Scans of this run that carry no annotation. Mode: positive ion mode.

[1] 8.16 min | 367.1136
{271.0898,100 285.1189,65 325.2112,53 327.2249,51 301.1443,50 255.1731,48 309.2197,48 329.2459,48 365.1017,43 190.0166,40 203.0530,38 255.1381,37 365.0317,37 299.1093,35 329.1227,35 288.9420,35 310.1844,33 325.8567,33}

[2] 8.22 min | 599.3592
{311.2329,100 309.2171,31 312.2370,28 329.2438,26 310.2218,18 330.2445,8 327.2282,6 454.8517,4 453.3294,3 321.2428,3 267.1999,3 297.2202,3 398.8923,3 132.1300,3 596.3842,3 350.2521,3 553.9783,3 322.2361,3}

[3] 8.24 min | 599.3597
{311.2329,100 329.2444,40 309.2165,35 312.2365,26 310.2213,13 327.2285,6 330.2456,5 313.2401,5 328.2282,3 329.1957,3 331.2564,2 321.2393,2}

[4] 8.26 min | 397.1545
{357.2055,100 358.2072,83 353.1646,82 338.2106,74 395.3903,74 99.9746,68 215.1774,65 144.0738,54 128.0651,51 161.0578,51 321.1935,50 393.2171,50 215.1424,47 169.1183,46 307.9004,46 319.2184,46 354.8845,46 267.1670,45}

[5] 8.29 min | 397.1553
{395.2528,100 131.0841,67 93.0649,62 357.2026,50 351.2273,43 157.0673,41 156.1012,40 337.2104,39 135.1158,38 363.1973,38 289.1345,38 199.0776,36 223.9273,36 121.0984,36 231.0912,36 145.0972,35 328.2312,35 387.8175,35}

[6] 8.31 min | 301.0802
{301.0822,100 258.9629,71 135.1151,70 169.1283,66 190.9390,65 138.0708,62 244.1660,61 284.2426,59 166.1193,58 234.9365,58 245.0732,57 204.1402,56 236.2085,56 133.0966,54 299.1998,54 283.2002,53 299.0948,52 131.0431,51}

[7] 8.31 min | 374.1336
{331.2278,100 200.1569,95 298.2114,95 199.1841,92 107.9628,88 161.0953,80 255.2173,80 372.2787,80 372.3554,80 284.1989,77 121.0940,75 263.1358,75 216.1910,73 331.0854,70 372.1596,70 131.0841,68 336.1663,68 88.0867,67}

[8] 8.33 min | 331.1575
{329.2426,100 329.0806,72 229.1509,71 213.1683,61 289.2642,61 167.0314,59 308.9105,59 161.0856,58 141.0944,57 329.1603,55 135.0206,54 219.2068,54 243.1541,54 288.2292,54 133.0992,53 135.0785,53 105.0698,52 149.0190,52}

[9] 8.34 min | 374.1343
{331.2213,100 332.2331,73 248.1627,49 352.1761,48 368.1601,44 120.1481,43 297.2543,39 246.2325,38 317.1873,36 248.8936,35 372.1683,34 187.1123,33 261.0041,31 288.9187,31 150.1384,30 293.1245,30 205.0401,29 326.1805,29}

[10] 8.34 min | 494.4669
{288.9190,100 475.3170,59 407.1809,55 491.3338,52 243.2906,51 357.1462,44 287.9185,43 165.0213,41 209.1550,40 417.7401,38 329.1737,36 145.0979,35 189.0909,34 268.3035,34 327.1947,34 383.8670,34 242.2798,34 291.1383,34}

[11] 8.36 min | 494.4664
{226.9484,100 288.9177,48 270.3138,46 450.8250,46 220.9309,44 292.9362,44 179.0707,43 235.1296,42 476.3326,42 173.0747,41 238.9344,40 424.9090,38 436.2422,38 490.9771,38 475.1082,38 162.0596,37 215.1048,37 492.7898,37}

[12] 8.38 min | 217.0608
{176.0822,100 215.0868,99 182.0840,74 215.1187,62 141.9845,60 156.9755,60 102.0163,58 115.9433,54 176.0479,54 121.0966,51 212.1295,50 205.0430,49 144.0309,48 107.0862,44 213.1654,44 111.0279,43 128.9495,43 208.0256,42}

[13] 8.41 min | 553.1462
{551.3545,100 211.0705,32 523.8549,29 273.2942,28 291.1830,27 121.1011,26 419.1777,26 301.1372,25 426.2059,25 550.3691,24 550.6127,24 233.8561,24 475.2245,24 158.9640,23 217.0735,23 355.1966,23 220.9340,22 550.2991,22}

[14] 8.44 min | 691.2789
{357.2036,100 358.2032,22 359.2543,13 354.2974,10 424.8968,9 411.2475,7 347.2465,7 360.2422,7 688.5236,7 191.9697,7 355.2268,7 361.2413,6 381.2759,6 254.9135,6 689.4001,6 345.2401,6 235.1330,6 486.8815,6}

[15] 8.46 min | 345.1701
{343.2191,100 327.2074,56 285.2206,54 307.2006,53 282.2242,51 286.9235,51 182.1201,49 125.0612,48 150.8733,48 267.1772,48 315.0683,48 97.0606,46 91.0530,45 238.1814,45 304.2387,44 216.0601,43 306.2446,41 343.1349,41}

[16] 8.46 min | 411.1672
{370.2704,100 218.1770,35 371.2733,35 272.9433,33 409.2637,32 375.7163,30 343.8725,30 396.2599,30 345.2468,28 371.1904,28 157.1003,27 332.2243,27 373.2058,25 391.1843,25 411.1659,25 259.9445,25 352.2834,25 353.1666,25}

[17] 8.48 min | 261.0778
{259.2804,100 259.1611,61 123.1216,51 241.2020,47 259.1121,47 220.9453,41 123.0796,31 101.9600,31 130.0771,30 149.1282,29 205.0800,29 221.1465,29 184.8924,28 177.1584,28 204.9745,28 119.0817,27 213.1159,27 259.0759,27}

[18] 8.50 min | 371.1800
{369.2390,100 270.1153,9 306.8643,8 331.9157,8 310.2337,8 173.0823,7 296.1710,7 183.9898,7 192.1870,7 123.0796,7 306.9003,7 127.0314,6 369.4283,6 131.0297,6 369.3068,6 331.2164,6 121.0965,6 236.0210,6}

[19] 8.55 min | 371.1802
{369.2395,100 105.0676,48 205.1969,27 271.1237,27 348.0175,26 143.8853,24 133.0832,23 340.1814,23 147.0749,22 369.4269,21 330.2577,21 304.2281,20 309.2114,20 325.1751,19 312.2466,19 288.9120,18 219.1715,17 329.0836,17}

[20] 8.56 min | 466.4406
{463.2947,100 180.1425,70 319.1927,66 226.9394,61 242.2893,57 339.7925,55 425.1995,55 197.1231,54 305.2215,53 283.1743,52 341.3421,52 199.0864,51 169.0667,46 407.8438,44 464.2969,44 285.2473,43 330.9162,43 376.8470,43}

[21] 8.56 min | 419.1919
{348.2625,100 196.0044,98 339.2140,98 357.2030,94 341.2392,91 380.2345,87 419.1934,87 277.1460,83 416.7201,83 154.0549,81 223.1366,81 414.1569,81 201.1638,79 273.0833,79 417.2871,79 109.0637,77 197.0058,70 375.2920,70}

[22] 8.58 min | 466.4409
{437.2267,100 463.7762,100 243.2841,88 358.2170,88 464.2649,88 242.2827,81 399.1832,81 226.9571,79 240.2745,76 449.2705,76 129.9885,72 305.1064,72 203.1467,71 403.2231,71 240.1257,69 348.2471,69 231.1732,67 309.1655,66}

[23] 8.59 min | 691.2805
{357.2011,100 347.2530,29 358.2021,26 245.0770,14 371.2533,9 359.2176,8 301.1322,8 273.1124,6 360.2498,6 156.9454,6 145.0977,6 393.2209,5 538.5190,5 314.1783,5 420.2323,5 566.8745,5 107.9298,5 513.9675,5}

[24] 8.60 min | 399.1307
{357.1975,100 358.2037,45 397.2669,36 362.0310,23 339.2275,22 397.2333,22 172.9932,22 355.1957,22 281.7360,21 373.2552,21 158.9736,20 323.2058,20 124.9390,20 361.1570,20 305.2067,19 101.0018,19 186.9816,18 153.0266,17}

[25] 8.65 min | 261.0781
{259.2901,100 258.2722,86 259.2148,73 120.0869,65 218.1238,60 134.9373,59 259.1461,58 176.1507,57 235.1658,53 259.0848,53 222.9937,51 239.9531,49 205.1112,48 245.2247,44}

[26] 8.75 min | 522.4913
{184.8893,100 519.5640,76 520.4445,69 518.8342,62 290.1143,61 283.2683,58 333.2117,57 442.2977,56 519.8363,54 301.2199,52 159.1145,51 441.2955,51 448.7530,51 259.1112,49 438.1853,49 371.2787,48 485.7906,48 504.3246,47}

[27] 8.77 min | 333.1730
{331.1357,100 331.2826,94 330.2699,78 331.2031,76 287.7973,60 161.1313,58 272.2359,55 290.2550,53 223.7645,51 265.9562,51 331.1105,51 197.9763,48 206.9653,46 313.1642,46 205.0917,45 145.1053,44 107.0801,41 293.1317,41}

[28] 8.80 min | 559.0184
{493.3267,100 223.0594,76 226.9491,76 243.9398,71 556.2667,70 432.1578,63 254.1511,55 359.0730,55 512.9133,52 507.4974,51 557.1579,51 557.3150,51 264.2675,49 288.9292,49 494.3112,49 545.2919,49 433.1346,48 220.9366,47}

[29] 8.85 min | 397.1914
{395.2165,100 269.2246,98 395.2559,82 314.1675,81 341.1649,75 313.2097,74 189.1425,66 236.1032,65 389.3319,64 357.2684,63 131.9856,61 139.9619,61 341.2568,61 262.9282,60 300.1825,59 333.1708,59 310.1597,58 370.2048,58}

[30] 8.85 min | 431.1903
{147.0355,100 346.2037,98 313.1984,95 161.1319,93 411.2711,93 226.9476,91 359.3400,91 374.2819,89 415.2529,81 123.0419,79 133.0990,77 145.0953,77 429.0353,77 259.1584,75 315.9440,75 429.1755,70 165.1233,68 241.1070,68}

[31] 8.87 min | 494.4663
{226.9512,100 492.3140,94 491.3051,89 270.3084,70 259.8472,67 362.9278,67 480.8428,67 421.3302,66 162.0994,62 463.2697,62 465.2118,59 353.0267,58 288.9233,56 479.3368,55 359.9695,54 465.2994,54 350.2879,52 356.9068,52}

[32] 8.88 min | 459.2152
{279.1909,100 457.3045,86 335.2218,79 339.2925,76 330.1408,69 364.9625,68 405.2785,67 457.3389,63 165.0872,61 441.7643,61 372.2361,60 381.2931,60 332.1359,57 261.0417,56 457.2250,56 389.2134,54 456.2799,54 393.2024,53}

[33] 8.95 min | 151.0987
{135.1022,100 136.1063,42 134.0934,34 120.0817,15 76.9113,14 103.0579,14 106.0569,13 129.0963,13 151.0956,12 44.9430,11 122.0574,11 132.0750,11 149.0237,11}

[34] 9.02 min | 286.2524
{284.2943,100 271.2391,15 226.9471,9 273.2106,6 177.1556,6 201.1719,5 204.1035,5 207.2081,5 214.1627,4 245.9793,4 183.1189,4 215.1744,4 143.0866,4 216.0451,4 163.1452,4 213.1680,4 226.1005,4 231.2156,4}

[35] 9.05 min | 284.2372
{119.1554,100 121.0657,91 121.0976,91 258.2209,89 259.1618,85 243.1507,75 265.2546,73 199.1900,71 102.0845,65 203.1382,65}

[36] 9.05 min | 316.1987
{246.1830,100 151.0710,54 245.1561,49 150.1226,44 178.1167,44 137.0582,42 230.1488,39 244.8104,39 297.2127,39 129.0668,38 142.9819,37 185.0979,37 191.8781,36 103.0538,35 239.1677,35 249.1753,35 158.1017,34 172.9644,34}

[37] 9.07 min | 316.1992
{247.1852,100 246.1818,88 150.1333,67 232.2059,63 178.1580,53 228.1726,53 157.1024,51 151.9698,47 269.0728,47 119.0832,46 150.0626,46 178.1155,44 119.0489,41 108.0394,40}

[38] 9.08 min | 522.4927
{520.3203,100 485.2826,87 520.6925,87 485.4185,82 502.3009,82 142.9866,80 240.9279,78 137.0394,76 174.0756,73 191.1455,73 519.3563,67 205.0797,65 478.8909,65 277.0726,64 479.1348,64 519.5580,64 520.5867,60 520.5562,47}

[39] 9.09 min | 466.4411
{226.9483,100 463.7760,75 223.0615,70 242.2788,60 463.3008,58 265.9327,38 205.1883,37 197.9760,36 441.4898,36 139.1089,36 151.1470,35 363.2096,32 430.0959,32 404.3350,31 329.8997,30 429.0836,30 225.0370,30 241.2001,29}

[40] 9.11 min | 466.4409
{224.0593,100 464.2835,92 242.2851,70 180.1001,69 463.3011,67 368.3402,66 227.1617,64 192.1820,63 147.1185,60 158.9565,59 214.2508,58 450.1031,55 464.3372,55 230.0559,53 331.9419,53 432.0818,53 451.2944,52 260.1277,51}

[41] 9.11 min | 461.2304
{443.3122,100 256.9698,37 421.2499,33 185.0877,32 223.0707,31 434.8099,31 302.2501,30 444.3195,30 225.0433,30 396.1671,30 121.0639,28 432.3033,27 459.2763,27 299.8575,26 350.6883,26 141.1254,26 195.1782,26 303.2333,26}

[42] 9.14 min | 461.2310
{443.3067,100 459.3033,31 459.2489,27 231.0974,27 375.2520,27 394.2116,22 459.3644,21 146.9829,17 177.0893,17 421.2687,17 459.4026,16 281.1848,16 371.1626,16 279.1779,16 336.1593,16 373.2163,16 458.4690,16 316.8784,15}

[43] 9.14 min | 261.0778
{229.1595,100 259.1744,100 218.9001,88 242.8683,81 176.1056,79 259.1067,69 259.2898,67 259.0728,48}

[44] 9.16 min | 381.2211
{109.1004,100 127.1095,45 158.9593,34 371.2319,30 381.2241,26 246.9290,22 137.1281,21 347.3158,20 353.1398,20 110.1114,20 176.0371,20 270.1904,19 319.0324,17 133.0991,17 203.0673,17 226.9451,17 261.2546,17 379.2776,17}

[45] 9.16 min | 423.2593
{288.9218,100 254.0366,74 130.9955,60 151.0735,53 230.2001,52 302.9311,51 179.1422,49 291.2399,49 313.1951,48 375.2898,48 323.1903,47 384.2254,46 389.8546,46 420.2773,46 269.8798,45 307.8828,45 385.2362,45 220.9274,42}

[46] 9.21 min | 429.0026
{226.9487,100 158.9648,19 370.2431,17 427.2704,14 359.0346,13 341.0129,10 371.2558,9 337.1196,7 369.2637,7 403.1550,7 243.0973,7 345.2014,7 101.0597,7 155.0952,7 294.9461,7 352.2315,7 159.9510,6 221.9222,6}

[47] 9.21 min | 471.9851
{470.0806,100 469.0782,85 469.5372,14 470.2045,12 433.3540,11 165.1285,11 453.3242,10 161.1384,10 468.2821,10 178.9531,9 459.2961,9 373.2049,8 212.0538,8 362.9248,8 181.1210,8 441.2718,8 327.0862,7 470.3124,7}

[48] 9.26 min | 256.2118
{201.1274,100 239.1408,82 222.1098,80 180.9958,78 157.0506,76 220.1303,76 233.8955,75 199.0249,73 238.2431,71 238.2769,69 125.0614,67 206.1247,67 231.9370,67 195.9045,65 254.0618,65 254.2449,65 159.1121,64}

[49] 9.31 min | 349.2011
{157.0984,100 347.2548,73 317.2478,71 347.1698,65 328.6508,60 305.2169,53 182.1700,50 307.2135,50 287.2506,49 347.1296,49 119.0862,46 174.1470,46 161.0959,45 287.7635,45 133.0948,42 135.0763,41 180.8190,41 260.2495,40}

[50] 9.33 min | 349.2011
{308.2639,100 347.2506,98 347.1234,97 109.0970,88 185.1225,88 107.1232,76 301.8622,74 311.2371,74 151.0566,72 203.1696,67 313.1884,67 169.1029,66 283.8577,64 236.8258,60}

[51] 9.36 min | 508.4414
{275.1679,100 437.2328,86 417.2513,80 506.3553,74 400.9762,61 489.0602,59 506.5641,58 187.1037,57 351.9139,56 259.1583,55 127.0357,53 284.3098,53 433.2370,53 467.7996,53 441.8819,52 228.1395,48 158.1566,47 226.9481,47}

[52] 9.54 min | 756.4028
{449.3024,100 392.2307,66 450.3044,53 393.2365,41 330.2383,20 337.1753,17 338.1760,13 447.2519,7 451.2955,7 394.2396,6 215.1136,6 605.3413,5 200.9466,5 448.2979,5 156.9407,5 193.0793,5 377.2023,5 499.8970,5}

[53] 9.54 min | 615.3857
{583.4818,100 584.4852,67 308.2572,66 309.2643,64 551.4547,54 613.3410,29 523.4640,25 280.2582,22 552.4551,22 166.0455,17 383.2666,17 585.4933,17 306.1785,15 524.4584,14 330.2422,14 419.2895,13 556.4900,12 496.4786,12}

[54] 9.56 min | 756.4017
{449.3003,100 393.2364,58 392.2299,35 450.3037,30 447.2464,24 330.2358,19 226.9509,17 620.4102,11 267.2131,10 300.1883,10 396.4839,10 597.3345,9 753.5385,9 173.0146,9 413.2104,9 449.8708,9 450.2465,8 338.1754,8}

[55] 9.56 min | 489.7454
{288.9192,100 427.2005,88 220.9605,84 399.1986,83 199.0978,78 273.1888,77 343.2863,75 486.2849,75 487.3905,75 447.2327,72 451.3746,72 356.9226,69 487.9090,69 181.1242,67 425.2820,67 286.0548,66 183.0602,64 252.0273,64}

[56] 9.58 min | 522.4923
{287.1595,100 520.5760,72 133.1016,60 227.1884,54 201.0792,48 203.0677,46 253.0770,46 270.3145,44 489.2941,44 158.9588,43 371.2364,43 240.2618,42 432.2076,42 291.0401,40 509.2967,40 519.3054,40 322.1432,39 519.8354,39}

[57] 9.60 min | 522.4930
{520.5775,100 440.1811,78 271.3163,74 395.2433,73 140.1432,71 267.0202,71 391.8052,67 493.2133,67 272.6947,66 226.9606,64 450.3546,64 467.3134,64 519.3401,63 268.2996,58 275.2009,58 466.2988,58 388.8555,56 270.3102,55}

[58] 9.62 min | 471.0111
{172.1125,100 468.5376,75 469.2842,48 116.0505,34 467.5286,27 469.3891,27 286.0307,25 268.0185,19 128.1437,18 468.2883,17 226.9513,17 399.8407,16 173.1126,14 288.0326,13 76.9180,12 260.1743,12 284.0308,12 333.9513,11}

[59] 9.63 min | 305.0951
{303.1005,100 107.0836,65 95.0805,63 113.0388,59 223.1683,59 151.1440,58 191.1395,58 223.1267,58 248.2338,58 118.0672,55 303.1865,55 271.1684,54 245.8756,49}

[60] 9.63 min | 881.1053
{471.1015,100 473.0999,66 472.1025,30 475.0936,15 474.1023,14 172.1144,13 226.9488,7 286.0292,5 174.1059,4 116.0501,4 268.0217,4 466.5443,4 287.0401,3 476.0952,3 197.9752,3 471.2075,2 101.1355,2 333.1264,2}

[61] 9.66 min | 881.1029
{471.1037,100 473.0990,67 472.1058,25 474.1024,13 172.1116,12 475.0988,10 226.9476,6 362.9175,6 471.1646,6 116.0535,6 128.1417,6 421.2570,5 563.4594,5 405.9769,5 467.5276,5 208.0799,5 45.0738,5 200.9660,5}

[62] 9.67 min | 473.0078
{471.1049,100 172.1151,12 116.0511,8 265.9600,5 470.2935,4 471.2983,4 471.0389,3 471.3659,3 288.0336,3 286.0289,3 270.9737,3 51.9680,3 177.1719,3 129.1508,2 470.5467,2 397.1553,2 469.2915,2 470.7869,2}

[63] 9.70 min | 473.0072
{471.1013,100 172.1120,36 116.0514,15 470.3168,9 315.9265,9 116.0675,9 403.2830,9 403.3109,8 153.0512,8 204.0865,8 437.1768,8 318.2189,8 431.2635,7 259.1746,7 462.4060,7 133.9751,7 299.1369,7 180.9631,7}

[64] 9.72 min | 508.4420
{471.1044,100 453.7775,93 256.2577,86 340.3642,83 472.1123,73 272.1858,68 505.2834,64 372.8244,61 194.1226,60 284.2978,60 375.2026,58 437.2411,57 220.9598,56 334.9966,56 213.0982,55 344.7874,55 353.2554,54 427.3184,52}

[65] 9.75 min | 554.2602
{551.6273,100 552.3625,86 551.3489,68 543.8850,55 551.8936,46 417.2456,32 166.0839,31 485.2792,29 411.3150,27 417.7265,27 417.8948,26 518.8337,26 380.2733,25 107.9631,25 158.9663,25 418.9409,25 495.1919,25 543.3686,25}

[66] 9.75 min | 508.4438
{256.2670,100 226.9484,97 471.1031,96 199.1004,76 450.1869,73 506.5475,73 200.2025,72 471.2544,65 489.3379,61 234.1236,59 201.0339,58 217.0966,58 483.3000,57 240.2648,55 259.1205,55 220.9632,54 288.9222,54 471.3495,54}

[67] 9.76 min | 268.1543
{205.1912,100 112.0193,83 126.0377,83 103.0378,80 244.1418,80 101.0079,74 51.0596,72 105.0675,71 223.2050,68 193.2009,61 99.0163,59 219.8525,55 210.1317,51}

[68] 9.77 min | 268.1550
{99.0116,100 233.1474,62 112.0239,51 219.8497,50 168.0799,49 129.9797,46 112.0472,43 193.0904,42 266.2413,42 208.2066,36 190.0088,35 181.9955,34 182.1038,28}

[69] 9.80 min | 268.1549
{112.0239,100 244.1447,89 226.0020,58 227.1551,57 225.1353,53 246.1324,52 111.1159,47 184.8815,46 153.0857,45 241.1413,45 266.1954,45 203.8394,44 135.0021,42 157.9792,42 205.1939,42 184.0060,39 215.1220,39 128.9539,38}

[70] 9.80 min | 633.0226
{226.9478,100 158.9606,31 430.9140,31 631.4558,22 497.3591,21 362.9297,21 576.4038,19 629.6068,18 598.4279,17 292.9165,17 335.2482,17 618.4427,16 165.1363,16 272.0744,16 569.3163,16 602.3479,16 631.2693,16 619.2397,15}

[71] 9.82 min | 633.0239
{226.9501,100 362.9237,100 158.9626,39 430.9162,28 282.0531,24 631.4595,22 630.5553,19 617.4382,18 239.1338,17 373.0873,17 116.0546,16 144.8653,15 147.0770,15 133.0990,15 221.1610,15 331.2082,15 492.2112,15 598.8900,15}

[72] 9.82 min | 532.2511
{530.5231,100 529.2501,54 529.2950,50 529.3993,46 530.3286,39 512.4663,37 521.3609,37 173.0795,36 424.3047,34 144.9228,34 529.8062,34 175.1511,33 309.8865,33 375.2412,32 529.8546,32 133.0829,31 363.1583,31 530.3831,31}

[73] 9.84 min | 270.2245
{268.2077,100 134.9975,51 163.1428,48 201.0367,38 201.1621,37 252.2667,34 137.1352,32 121.9278,31 177.1611,31 189.1620,31 125.1301,30 241.8468,28 186.2396,28 255.2148,27 156.1365,26 255.1448,26 251.1968,25 268.1597,20}

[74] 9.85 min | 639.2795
{637.4011,100 569.3146,98 636.4827,86 283.2662,80 437.8890,66 460.9358,59 115.0623,54 364.1735,54 368.3853,53 599.4948,52 637.1287,51 268.0623,49 337.8548,49 348.9422,49 378.2775,49 362.2319,48 615.0582,48 288.1413,47}

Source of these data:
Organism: Cyanobacteria
Mass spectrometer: maXis
Preparation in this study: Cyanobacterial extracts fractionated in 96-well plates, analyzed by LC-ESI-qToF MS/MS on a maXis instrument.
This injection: method: LC-ESI-qToF MS/MS, maXis
Study: Cyanobacteria
MassIVE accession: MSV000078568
